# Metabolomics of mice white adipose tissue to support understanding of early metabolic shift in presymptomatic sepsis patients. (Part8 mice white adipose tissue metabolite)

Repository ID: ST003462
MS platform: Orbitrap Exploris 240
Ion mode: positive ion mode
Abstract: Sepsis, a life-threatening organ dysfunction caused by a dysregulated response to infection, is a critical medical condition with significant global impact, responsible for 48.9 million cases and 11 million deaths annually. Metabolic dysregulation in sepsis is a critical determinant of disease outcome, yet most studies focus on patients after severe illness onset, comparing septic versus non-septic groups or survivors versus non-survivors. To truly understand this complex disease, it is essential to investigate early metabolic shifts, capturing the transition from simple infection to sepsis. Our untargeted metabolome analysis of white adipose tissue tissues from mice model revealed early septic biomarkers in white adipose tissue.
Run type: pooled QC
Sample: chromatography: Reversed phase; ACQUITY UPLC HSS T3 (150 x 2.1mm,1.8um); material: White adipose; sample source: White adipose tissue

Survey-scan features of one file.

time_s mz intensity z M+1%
409 330.239 8.3e5 - -
409 277.158 3.7e5 - -
409 352.221 2.3e5 - -
409 188.093 2.0e5 - -
409 328.233 1.6e5 - -
409 720.266 1.5e5 - -
409 199.097 1.4e5 - -
409 311.207 1.4e5 - -
409 127.075 1.4e5 - -
409 167.071 1.3e5 - -
409 792.191 6.2e5 - -
409 792.390 4.1e5 - -
409 792.091 4.0e5 2 48
409 792.291 3.8e5 - -
409 880.100 3.8e5 - -
409 879.989 3.1e5 3 95
409 143.070 3.0e5 - -
409 791.991 2.9e5 2 111
409 318.181 2.5e5 - -
409 879.877 2.3e5 3 147
409 791.891 1.5e5 - -
409 115.075 1.0e5 - -
409 139.075 8.5e4 - -
409 130.963 8.5e4 - -
410 316.223 3.8e5 - -
410 304.696 2.4e5 - -
410 333.699 2.4e5 - -
410 342.212 2.0e5 - -
410 203.128 1.1e5 - -
410 97.101 7.4e4 - -
411 188.128 8.0e5 - -
411 714.902 6.9e5 2 73
411 153.091 3.4e5 - -
411 301.152 3.3e5 - -
411 152.107 3.3e5 - -
411 232.154 3.2e5 - -
411 604.009 2.9e5 3 99
411 696.596 2.7e5 - -
411 202.144 2.6e5 - -
411 125.096 2.4e5 - -
411 733.713 2.2e5 - -
411 135.080 2.0e5 - -
411 142.123 1.9e5 - -
411 803.589 1.8e5 - -
411 284.207 1.6e5 - -
411 759.419 1.5e5 - -
411 803.446 1.5e5 - -
411 803.733 1.3e5 - -
411 719.397 9.6e4 - -
411 446.296 9.4e4 - -
411 182.118 8.8e4 - -
411 213.112 7.8e4 - -
411 93.070 7.2e4 - -
411 387.260 3.0e5 - -
411 214.144 2.1e5 - -
411 154.123 1.3e5 - -
411 322.915 1.0e5 - -
411 100.112 9.6e4 - -
412 734.074 6.9e5 3 117
412 173.117 6.6e5 - -
412 109.101 4.6e5 - -
412 683.379 3.8e5 - -
412 342.239 3.5e5 - -
412 812.416 2.0e5 - -
412 186.149 1.8e5 - -
412 187.133 1.6e5 - -
412 755.121 1.2e5 - -
412 287.148 9.5e4 - -
413 652.412 6.8e5 - -
413 326.709 4.5e5 - -
413 773.406 2.7e5 - -
413 548.327 2.2e5 - -
413 137.096 1.3e5 - -
413 163.039 3.9e5 - -
413 761.422 3.8e5 - -
413 582.993 3.7e5 - -
413 364.224 3.4e5 - -
413 785.777 2.6e5 - -
413 149.023 2.6e5 - -
413 373.245 1.9e5 - -
413 372.259 1.8e5 - -
414 245.150 5.9e5 - -
414 140.107 4.5e5 - -
414 95.085 4.4e5 - -
414 648.331 3.4e5 - -
414 761.756 2.6e5 - -
414 751.213 2.3e5 - -
414 112.039 1.7e5 - -
415 357.236 4.8e5 - -
415 696.437 4.8e5 - -
415 309.181 4.6e5 - -
415 822.972 4.1e5 - -
415 668.622 2.6e5 - -
415 74.060 1.9e5 - -
415 237.170 1.6e5 - -
415 548.647 8.5e5 3 80
415 173.081 7.9e5 - -
415 313.155 6.7e5 - -
415 234.134 5.8e5 - -
415 267.168 5.4e5 - -
415 604.812 3.4e5 - -
415 680.790 3.3e5 - -
415 737.650 2.8e5 - -
415 146.118 2.7e5 - -
415 689.996 2.3e5 - -
415 680.882 2.3e5 - -
415 84.960 2.2e5 - -
417 498.804 5.2e5 2 64
417 733.085 4.2e5 3 179
417 702.586 2.7e5 - -
417 702.814 2.7e5 - -
417 87.044 2.2e5 - -
417 702.619 2.0e5 - -
417 187.126 1.8e5 - -
417 201.112 1.5e5 - -
417 662.857 6.3e5 2 77
417 379.249 6.2e5 - -
417 294.179 4.5e5 - -
417 227.175 4.5e5 - -
417 370.736 3.0e5 - -
418 626.346 6.0e5 2 110
418 834.791 4.9e5 3 103
418 453.344 3.5e5 - -
418 115.075 3.1e5 - -
418 182.190 3.0e5 - -
418 627.098 3.0e5 - -
419 279.170 4.6e5 - -
419 231.135 3.4e5 - -
419 415.292 2.7e5 - -
419 401.262 7.3e5 - -
419 767.549 4.6e5 - -
419 769.165 2.1e5 - -
419 304.175 1.4e5 - -
419 679.118 1.3e5 - -
419 308.900 1.1e5 - -
420 709.161 8.4e5 - -
420 708.731 7.7e5 - -
420 828.684 6.7e5 - -
420 827.433 6.3e5 - -
420 767.627 6.2e5 - -
420 767.704 6.0e5 - -
420 902.383 5.8e5 - -
420 828.851 5.5e5 - -
420 828.600 5.3e5 3 85
420 831.428 5.0e5 - -
420 828.765 5.0e5 - -
420 708.661 4.9e5 - -
420 901.657 4.7e5 - -
420 826.520 4.7e5 - -
420 763.020 4.6e5 - -
420 764.941 4.5e5 - -
420 831.344 4.5e5 - -
420 902.473 4.1e5 - -
420 765.017 3.9e5 - -
420 831.263 3.8e5 3 139
420 765.171 3.6e5 - -
420 366.237 3.4e5 - -
420 833.426 2.9e5 - -
420 709.376 2.9e5 - -
420 831.179 2.8e5 - -
420 762.246 2.8e5 - -
420 904.016 2.5e5 - -
420 709.304 2.4e5 - -
420 903.745 2.3e5 - -
420 903.841 2.2e5 - -
420 903.927 2.2e5 - -
420 769.008 2.2e5 - -
420 907.281 1.7e5 - -
420 281.196 1.7e5 - -
420 213.160 1.7e5 - -
420 831.766 1.7e5 - -
420 904.291 1.6e5 - -
420 72.081 1.6e5 - -
420 834.928 1.1e5 - -
421 535.804 7.9e5 2 57
421 299.110 6.2e5 - -
421 765.093 5.9e5 - -
421 767.471 5.7e5 - -
421 767.393 5.4e5 - -
421 277.128 4.9e5 - -
421 219.123 4.8e5 - -
421 765.245 4.5e5 - -
421 197.079 3.5e5 - -
421 767.318 2.9e5 - -
421 772.382 2.7e5 - -
421 195.099 2.6e5 - -
421 831.094 2.0e5 - -
421 767.243 2.0e5 - -
421 157.086 1.9e5 - -
421 241.105 1.8e5 - -
421 907.101 1.8e5 - -
421 223.117 1.3e5 - -
421 140.107 1.1e5 - -
421 388.254 1.1e5 - -
421 193.143 8.7e4 - -
421 227.212 5.6e5 - -
421 390.740 3.8e5 - -
421 116.107 2.2e5 - -
421 116.071 1.3e5 - -
422 474.291 2.8e5 - -
422 736.865 2.7e5 2 90
422 778.432 2.7e5 3 128
422 212.176 2.7e5 - -
422 473.790 2.5e5 - -
423 277.158 7.2e5 - -
423 376.225 4.2e5 - -
423 111.117 3.1e5 - -
423 276.126 2.5e5 - -
423 141.091 2.5e5 - -
423 69.070 2.3e5 - -
423 266.223 2.2e5 - -
423 725.079 1.8e5 3 97
423 169.121 1.6e5 - -
423 166.123 1.5e5 - -
423 99.044 1.3e5 - -
423 245.100 1.1e5 - -
423 231.159 1.1e5 - -
423 271.115 9.9e4 - -
423 193.122 9.1e4 - -
423 203.121 6.9e5 1 12
423 364.233 5.1e5 - -
423 213.110 2.8e5 - -
423 158.117 2.3e5 - -
423 225.110 1.4e5 - -
423 181.084 1.3e5 - -
424 467.302 8.4e5 2 44
424 325.222 5.0e5 1 16
424 453.344 3.7e5 - -
424 378.239 3.5e5 - -
424 387.260 2.7e5 - -
424 617.328 2.3e5 2 66
424 581.320 1.9e5 - -
424 123.080 1.6e5 - -
424 201.112 1.2e5 - -
424 221.138 1.2e5 - -
424 215.093 8.9e4 - -
425 165.091 2.0e5 - -
425 347.204 1.2e5 - -
425 342.250 9.9e4 - -
425 263.889 7.6e4 - -
425 540.304 5.2e5 - -
425 605.363 3.5e5 - -
425 506.830 3.5e5 - -
425 769.241 2.3e5 - -
425 605.112 2.3e5 2 88
425 769.062 2.1e5 - -
425 769.151 2.0e5 - -
425 739.921 1.7e5 - -
425 846.265 1.1e5 - -
426 88.021 5.9e5 - -
426 827.935 3.4e5 2 50
426 281.184 2.7e5 - -
426 771.445 2.4e5 2 85
426 845.967 2.1e5 - -
426 449.276 2.1e5 - -
426 670.581 2.0e5 - -
426 846.065 2.0e5 - -
426 207.099 1.8e5 - -
426 769.423 1.7e5 - -
426 770.699 1.2e5 - -
426 146.118 1.1e5 - -
426 819.149 9.9e4 - -
427 511.328 7.8e5 2 51
427 285.131 4.5e5 - -
427 245.138 3.9e5 - -
427 656.172 2.9e5 - -
427 837.974 2.2e5 - -
427 819.963 2.1e5 - -
427 820.213 2.0e5 - -
427 670.380 1.8e5 - -
427 837.722 1.6e5 - -
427 655.972 1.6e5 - -
427 620.343 1.5e5 - -
427 770.518 1.5e5 - -
427 663.383 1.2e5 - -
427 144.066 7.4e4 - -
427 481.400 4.2e5 - -
427 698.908 2.3e5 - -
427 306.155 2.2e5 - -
427 343.136 2.1e5 - -
427 748.385 1.5e5 - -
427 544.317 1.4e5 - -
427 819.050 1.2e5 - -
427 229.107 1.2e5 - -
427 386.275 1.1e5 - -
428 533.341 8.1e5 2 45
428 280.238 5.2e5 - -
428 564.281 5.1e5 3 76
428 845.917 4.2e5 2 114
428 184.133 2.4e5 - -
428 852.439 1.8e5 - -
428 737.393 1.3e5 - -
428 249.110 1.2e5 - -
428 136.022 1.2e5 - -
428 132.102 9.3e4 - -
429 555.354 7.3e5 2 56
429 229.143 5.7e5 - -
429 366.176 5.3e5 - -
429 373.090 4.8e5 - -
429 335.134 4.7e5 - -
429 301.162 4.3e5 - -
429 269.136 2.5e5 - -
429 277.141 2.2e5 - -
429 128.107 2.0e5 - -
429 768.970 1.4e5 - -
429 806.952 1.3e5 - -
429 382.837 1.0e5 - -
429 430.301 9.9e4 - -
429 149.096 9.8e4 - -
429 120.102 9.4e4 - -
429 287.149 7.8e4 - -
429 432.281 7.4e4 - -
429 241.141 3.6e5 - -
429 807.454 3.5e5 - -
429 839.866 3.3e5 - -
429 757.129 2.7e5 - -
429 186.149 2.6e5 - -
429 168.138 2.3e5 - -
429 283.175 1.1e5 - -
429 240.158 1.1e5 - -
429 758.149 9.1e4 - -
429 300.202 8.2e4 - -
429 83.060 8.1e4 - -
429 136.062 7.8e4 - -
430 321.131 8.6e5 - -
430 577.367 6.7e5 2 68
430 107.085 4.7e5 - -
430 169.122 3.7e5 - -
430 819.266 3.7e5 - -
430 149.023 2.6e5 - -
430 865.473 2.5e5 - -
430 358.270 2.4e5 - -
430 299.149 2.3e5 - -
430 81.070 1.9e5 - -
430 191.104 1.4e5 - -
430 113.096 1.3e5 - -
430 85.065 1.1e5 - -
430 128.071 1.0e5 - -
430 283.263 8.0e4 - -
431 599.381 4.8e5 2 66
431 223.130 4.6e5 - -
431 647.848 3.1e5 - -
431 163.075 2.4e5 - -
431 378.239 2.4e5 - -
431 109.065 9.0e4 - -
431 542.811 3.6e5 2 71
431 414.236 9.9e4 - -
431 102.091 9.0e4 - -
431 226.951 8.0e4 - -
432 392.255 3.9e5 - -
432 621.394 3.6e5 2 66
432 842.972 3.5e5 - -
432 842.719 2.5e5 2 140
432 197.117 1.2e5 - -
432 100.112 7.5e4 - -
432 263.889 7.4e4 - -
433 273.167 5.4e5 - -
433 756.630 3.7e5 - -
433 643.407 3.2e5 2 80
433 117.091 3.1e5 - -
433 207.159 3.0e5 - -
433 756.829 2.8e5 - -
433 434.275 2.5e5 - -
433 207.099 1.7e5 - -
433 264.873 1.4e5 - -
433 215.128 1.4e5 - -
433 175.133 1.2e5 - -
433 139.112 1.2e5 - -
433 825.463 1.1e5 - -
433 130.963 1.1e5 - -
433 102.128 9.0e4 - -
433 131.961 8.9e4 - -
433 278.888 8.4e4 - -
433 193.143 7.6e4 - -
433 233.115 3.2e5 - -
433 315.168 2.9e5 - -
433 970.726 1.1e5 - -
433 99.080 1.1e5 - -
433 180.102 1.0e5 - -
433 133.086 1.0e5 - -
433 239.126 8.6e4 - -
434 101.060 3.5e5 - -
434 235.154 2.0e5 - -
434 131.107 1.5e5 - -
434 255.122 8.2e4 - -
434 297.204 7.1e4 - -
435 127.015 5.7e5 - -
435 121.050 4.2e5 - -
435 98.984 3.2e5 - -
435 181.122 1.5e5 - -
435 258.133 1.4e5 - -
435 295.211 1.2e5 - -
435 111.117 7.8e4 - -
435 127.112 8.5e4 - -
436 613.428 8.2e5 - -
436 179.107 7.9e5 - -
436 189.037 6.8e5 - -
436 488.158 4.9e5 2 48
436 336.165 4.5e5 - -
436 167.055 3.2e5 - -
